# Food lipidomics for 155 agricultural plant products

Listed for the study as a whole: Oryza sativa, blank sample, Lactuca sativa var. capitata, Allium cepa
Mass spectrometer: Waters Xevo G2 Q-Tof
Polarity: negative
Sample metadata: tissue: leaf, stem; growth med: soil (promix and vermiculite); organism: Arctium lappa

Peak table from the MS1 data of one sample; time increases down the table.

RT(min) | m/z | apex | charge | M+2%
11.96 | 100.9318 | 3.9e2 | - | -
11.96 | 320.7253 | 2.0e2 | - | -
11.96 | 673.4704 | 1.9e2 | - | -
11.98 | 672.4589 | 3.3e2 | - | -
11.98 | 138.0230 | 3.0e2 | - | -
11.98 | 322.7179 | 3.0e2 | - | -
11.98 | 753.4351 | 2.5e2 | - | -
11.98 | 696.4665 | 5.0e2 | - | -
11.98 | 694.4616 | 4.4e2 | - | -
11.98 | 146.9640 | 2.6e2 | - | -
11.99 | 485.2762 | 1.8e2 | - | -
11.99 | 146.9698 | 3.3e2 | - | -
12.00 | 123.0575 | 2.6e2 | - | -
12.01 | 142.8832 | 3.1e2 | - | -
12.01 | 182.8359 | 2.3e2 | - | -
12.01 | 107.0287 | 2.0e2 | - | -
12.01 | 124.0468 | 3.4e2 | - | -
12.02 | 158.9759 | 4.2e2 | - | -
12.02 | 144.8794 | 2.3e2 | - | -
12.02 | 322.7225 | 1.7e2 | - | -
12.03 | 100.9367 | 2.7e2 | - | -
12.03 | 691.4244 | 2.4e2 | - | -
12.03 | 697.4777 | 4.5e2 | - | -
12.04 | 729.4166 | 2.3e2 | - | -
12.04 | 144.8827 | 4.8e2 | - | -
12.04 | 670.4589 | 3.4e2 | - | -
12.04 | 139.0074 | 1.6e2 | - | -
12.05 | 791.4287 | 2.6e2 | - | -
12.05 | 139.0510 | 1.7e2 | - | -
12.05 | 731.4419 | 1.5e2 | - | -
12.05 | 697.4856 | 5.0e2 | - | -
12.06 | 107.0268 | 1.5e2 | - | -
12.07 | 137.0389 | 2.2e2 | - | -
12.08 | 197.8114 | 2.1e2 | - | -
12.08 | 670.4367 | 1.7e2 | - | -
12.08 | 204.9397 | 1.6e2 | - | -
12.08 | 669.4528 | 5.0e2 | - | -
12.08 | 694.4493 | 3.1e2 | - | -
12.08 | 322.7081 | 2.1e2 | - | -
12.08 | 756.4487 | 2.1e2 | - | -
12.08 | 106.0406 | 2.0e2 | - | -
12.08 | 669.4439 | 4.2e2 | - | -
12.08 | 142.8790 | 3.0e2 | - | -
12.09 | 672.4775 | 5.5e2 | - | -
12.09 | 696.4695 | 5.5e2 | - | -
12.09 | 485.2877 | 2.3e2 | - | -
12.09 | 182.8408 | 1.5e2 | - | -
12.10 | 123.0571 | 3.2e2 | - | -
12.10 | 195.8061 | 2.1e2 | - | -
12.10 | 130.0403 | 1.7e2 | - | -
12.10 | 107.0296 | 1.7e2 | - | -
12.10 | 113.0007 | 2.2e2 | - | -
12.11 | 146.9639 | 3.0e2 | - | -
12.11 | 231.9333 | 2.3e2 | - | -
12.11 | 146.9684 | 3.2e2 | - | -
12.11 | 739.4478 | 1.5e2 | - | -
12.11 | 148.0514 | 1.6e2 | - | -
12.12 | 320.7169 | 3.8e2 | - | -
12.12 | 696.4779 | 3.6e2 | - | -
12.12 | 322.7170 | 2.6e2 | - | -
12.12 | 937.5365 | 2.1e2 | - | -
12.13 | 672.4674 | 5.5e2 | - | -
12.14 | 138.0221 | 1.6e2 | - | -
12.14 | 127.0500 | 2.5e2 | - | -
12.14 | 791.4055 | 1.4e2 | - | -
12.15 | 696.4702 | 5.6e2 | - | -
12.15 | 100.9328 | 3.9e2 | - | -
12.16 | 756.4536 | 2.6e2 | - | -
12.16 | 110.0425 | 2.2e2 | - | -
12.17 | 670.4680 | 2.7e2 | - | -
12.17 | 758.4454 | 2.2e2 | - | -
12.17 | 938.5385 | 1.9e2 | - | -
12.18 | 148.0576 | 1.8e2 | - | -
12.18 | 136.0547 | 1.7e2 | - | -
12.18 | 123.0549 | 2.8e2 | - | -
12.18 | 320.7219 | 2.4e2 | - | -
12.19 | 100.9365 | 2.3e2 | - | -
12.19 | 124.0499 | 1.7e2 | - | -
12.19 | 694.4528 | 3.3e2 | - | -
12.19 | 151.0506 | 2.4e2 | - | -
12.19 | 769.4327 | 2.1e2 | - | -
12.19 | 952.5229 | 1.9e2 | - | -
12.20 | 670.4546 | 5.0e2 | - | -
12.20 | 485.2791 | 3.0e2 | - | -
12.20 | 758.4633 | 2.2e2 | - | -
12.21 | 148.0513 | 2.8e2 | - | -
12.22 | 696.4598 | 5.0e2 | - | -
12.22 | 697.4746 | 4.4e2 | - | -
12.22 | 100.9311 | 3.5e2 | - | -
12.22 | 197.8103 | 1.8e2 | - | -
12.23 | 322.7152 | 3.8e2 | - | -
12.23 | 124.0534 | 1.7e2 | - | -
12.24 | 673.4833 | 1.9e2 | - | -
12.24 | 758.4735 | 1.5e2 | - | -
12.25 | 158.9778 | 2.9e2 | - | -
12.25 | 199.8024 | 1.9e2 | - | -
12.25 | 937.5514 | 1.7e2 | - | -
12.25 | 106.0427 | 1.7e2 | - | -
12.25 | 756.4437 | 2.4e2 | - | -
12.25 | 669.4614 | 4.6e2 | - | -
12.25 | 110.0383 | 1.9e2 | - | -
12.25 | 127.0500 | 1.8e2 | - | -
12.26 | 139.0078 | 2.7e2 | - | -
12.26 | 231.9309 | 2.1e2 | - | -
12.27 | 182.8391 | 2.8e2 | - | -
12.27 | 157.9283 | 2.2e2 | - | -
12.27 | 137.0293 | 2.0e2 | - | -
12.27 | 756.4588 | 2.0e2 | - | -
12.28 | 696.4662 | 6.2e2 | - | -
12.28 | 673.4699 | 3.5e2 | - | -
12.28 | 107.0251 | 2.5e2 | - | -
12.28 | 699.4943 | 2.3e2 | - | -
12.28 | 197.8063 | 1.9e2 | - | -
12.29 | 195.8102 | 1.9e2 | - | -
12.29 | 146.9663 | 1.9e2 | - | -
12.29 | 142.8815 | 2.4e2 | - | -
12.30 | 938.5388 | 3.5e2 | - | -
12.30 | 758.4456 | 2.3e2 | - | -
12.31 | 142.8860 | 4.0e2 | - | -
12.31 | 150.0696 | 2.0e2 | - | -
12.31 | 125.0319 | 2.6e2 | - | -
12.31 | 113.0019 | 1.9e2 | - | -
12.32 | 322.7100 | 5.9e2 | - | -
12.32 | 694.4465 | 3.0e2 | - | -
12.32 | 756.4478 | 3.0e2 | - | -
12.32 | 951.5158 | 1.5e2 | - | -
12.33 | 199.8028 | 1.9e2 | - | -
12.34 | 320.7133 | 3.9e2 | - | -
12.34 | 109.0442 | 3.8e2 | - | -
12.35 | 669.4451 | 4.8e2 | - | -
12.35 | 146.9648 | 3.0e2 | - | -
12.35 | 697.4875 | 3.9e2 | - | -
12.35 | 106.0364 | 2.6e2 | - | -
12.35 | 127.0513 | 3.0e2 | - | -
12.35 | 157.9355 | 1.7e2 | - | -
12.35 | 139.0079 | 1.6e2 | - | -
12.36 | 197.8110 | 2.8e2 | - | -
12.36 | 231.9309 | 1.7e2 | - | -
12.36 | 142.8840 | 2.4e2 | - | -
12.36 | 137.0049 | 1.9e2 | - | -
12.37 | 201.9578 | 3.4e2 | - | -
12.37 | 669.4598 | 2.6e2 | - | -
12.37 | 195.8109 | 1.6e2 | - | -
12.38 | 123.0565 | 2.7e2 | - | -
12.39 | 144.8819 | 3.6e2 | - | -
12.39 | 320.7160 | 3.4e2 | - | -
12.39 | 127.0470 | 3.0e2 | - | -
12.39 | 791.4068 | 2.0e2 | - | -
12.39 | 282.9225 | 1.6e2 | - | -
12.40 | 430.6312 | 1.8e2 | - | -
12.40 | 142.8831 | 2.8e2 | - | -
12.40 | 322.7136 | 2.8e2 | - | -
12.40 | 699.4976 | 1.9e2 | - | -
12.40 | 136.0476 | 1.7e2 | - | -
12.40 | 780.4468 | 1.6e2 | - | -
12.40 | 324.7137 | 2.3e2 | - | -
12.40 | 187.9430 | 2.1e2 | - | -
12.41 | 197.8119 | 3.0e2 | - | -
12.41 | 139.0051 | 2.0e2 | - | -
12.41 | 952.5167 | 1.7e2 | - | -
12.42 | 734.4633 | 2.2e2 | - | -
12.42 | 245.9489 | 1.6e2 | - | -
12.43 | 669.4482 | 4.5e2 | - | -
12.43 | 673.4878 | 2.7e2 | - | -
12.43 | 195.8091 | 2.4e2 | - | -
12.43 | 938.5292 | 1.8e2 | - | -
12.43 | 146.9680 | 1.8e2 | - | -
12.43 | 195.8148 | 2.6e2 | - | -
12.44 | 100.9345 | 4.4e2 | - | -
12.44 | 694.4586 | 4.1e2 | - | -
12.44 | 322.7091 | 3.9e2 | - | -
12.44 | 219.8481 | 1.5e2 | - | -
12.45 | 691.4328 | 1.9e2 | - | -
12.45 | 124.0526 | 3.3e2 | - | -
12.45 | 134.0347 | 1.7e2 | - | -
12.46 | 324.7113 | 1.8e2 | - | -
12.46 | 158.9724 | 3.4e2 | - | -
12.46 | 670.4434 | 2.6e2 | - | -
12.47 | 937.5389 | 2.6e2 | - | -
12.47 | 199.8042 | 2.2e2 | - | -
12.47 | 672.4666 | 4.5e2 | - | -
12.47 | 123.0557 | 1.9e2 | - | -
12.47 | 756.4399 | 1.8e2 | - | -
12.47 | 127.0514 | 1.7e2 | - | -
12.48 | 144.8813 | 4.4e2 | - | -
12.48 | 137.0365 | 1.6e2 | - | -
12.48 | 780.4485 | 1.7e2 | - | -
12.49 | 697.4777 | 4.6e2 | - | -
12.49 | 146.9623 | 2.0e2 | - | -
12.49 | 123.0592 | 3.8e2 | - | -
12.49 | 739.4544 | 2.4e2 | - | -
12.49 | 113.0003 | 1.9e2 | - | -
12.50 | 158.9759 | 4.5e2 | - | -
12.50 | 106.0419 | 2.6e2 | - | -
12.50 | 150.0655 | 1.9e2 | - | -
12.51 | 729.4089 | 2.2e2 | - | -
12.51 | 758.4535 | 1.5e2 | - | -
12.51 | 669.4504 | 5.4e2 | - | -
12.51 | 698.4760 | 4.7e2 | 1 | -
12.51 | 672.4776 | 4.1e2 | - | -
